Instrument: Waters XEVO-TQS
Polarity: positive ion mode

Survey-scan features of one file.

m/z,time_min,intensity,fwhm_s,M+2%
760.363,0.10,2.7e7,11,-
736.873,0.23,2.6e7,10,-
694.692,0.25,2.8e7,26,-
240.266,0.32,2.6e7,8,-
326.433,0.36,3.2e7,11,-
833.074,0.38,2.7e7,38,-
734.376,0.38,2.6e7,7,-
715.366,0.40,2.9e7,8,-
536.077,0.44,2.9e7,34,-
833.458,0.44,2.6e7,13,-
240.138,0.46,3.1e7,31,-
612.377,0.48,3.0e7,10,-
240.202,0.50,2.6e7,17,-
833.842,0.53,2.8e7,7,-
833.138,0.61,2.5e7,11,-
760.299,0.61,2.4e7,7,-
712.550,0.63,2.5e7,10,-
535.757,0.65,2.7e7,15,-
326.433,0.67,2.8e7,10,-
715.366,0.69,2.9e7,7,-
834.034,0.78,2.7e7,17,-
760.299,0.80,2.8e7,27,-
459.775,0.80,2.8e7,17,-
240.266,0.90,2.6e7,15,-
535.885,0.91,2.9e7,59,-
535.693,0.91,2.8e7,11,-
240.330,0.91,2.7e7,9,-
515.850,1.03,2.7e7,26,-
715.366,1.05,3.0e7,29,-
536.077,1.07,2.9e7,29,-
831.538,1.07,2.6e7,19,-
686.435,1.10,2.9e7,19,-
240.074,1.10,2.9e7,18,-
833.778,1.10,2.6e7,11,-
736.809,1.12,2.5e7,10,-
359.594,1.14,3.7e7,37,-
694.628,1.14,2.6e7,9,-
536.205,1.16,2.6e7,10,-
535.757,1.16,2.6e7,6,-
833.074,1.18,2.8e7,13,-
535.821,1.18,2.7e7,11,-
760.235,1.18,2.6e7,6,-
536.141,1.20,2.7e7,18,-
694.756,1.20,2.6e7,8,-
714.406,1.22,2.9e7,51,-
239.946,1.28,2.5e7,6,-
240.138,1.29,2.7e7,14,-
487.749,1.29,2.6e7,5,-
240.330,1.31,2.7e7,13,-
240.394,1.33,3.0e7,19,-
760.235,1.35,2.9e7,11,-
833.074,1.35,2.7e7,11,-
832.434,1.37,3.0e7,13,-
832.498,1.37,2.9e7,8,-
757.419,1.37,2.9e7,14,-
535.949,1.37,2.7e7,8,-
832.882,1.37,2.6e7,13,-
832.818,1.39,3.1e7,14,-
832.626,1.39,2.9e7,14,-
536.077,1.39,2.9e7,9,-
833.010,1.39,2.8e7,13,-
612.313,1.39,2.8e7,11,-
832.370,1.39,2.8e7,11,-
832.754,1.39,2.8e7,13,-
832.562,1.39,2.8e7,8,-
831.538,1.39,2.7e7,9,-
536.013,1.39,2.7e7,7,-
833.138,1.39,2.7e7,8,-
536.205,1.39,2.4e7,7,-
832.946,1.41,2.8e7,8,-
832.690,1.41,2.7e7,11,-
535.757,1.41,2.6e7,9,-
832.242,1.41,2.6e7,11,-
712.486,1.43,3.0e7,10,-
760.299,1.43,2.8e7,10,-
694.628,1.43,2.7e7,6,-
832.306,1.43,2.4e7,10,-
686.435,1.45,2.9e7,10,-
714.406,1.45,2.8e7,8,-
715.366,1.45,2.5e7,5,-
832.178,1.47,2.9e7,15,-
694.692,1.50,2.6e7,9,-
459.775,1.54,5.7e7,15,-
515.850,1.54,4.1e7,22,-
487.749,1.54,3.9e7,7,-
459.839,1.54,3.5e7,5,-
362.666,1.58,5.2e7,69,-
388.272,1.58,3.9e7,7,-
388.144,1.58,3.7e7,7,-
388.208,1.58,3.5e7,9,-
388.336,1.58,3.5e7,10,-
388.400,1.58,3.4e7,9,-
388.464,1.58,3.4e7,8,-
388.080,1.58,3.2e7,9,-
388.016,1.58,3.2e7,8,-
387.952,1.58,3.2e7,7,-
388.528,1.58,3.1e7,9,-
326.369,1.58,2.8e7,6,-
387.888,1.58,2.6e7,6,-
326.305,1.58,2.6e7,5,-
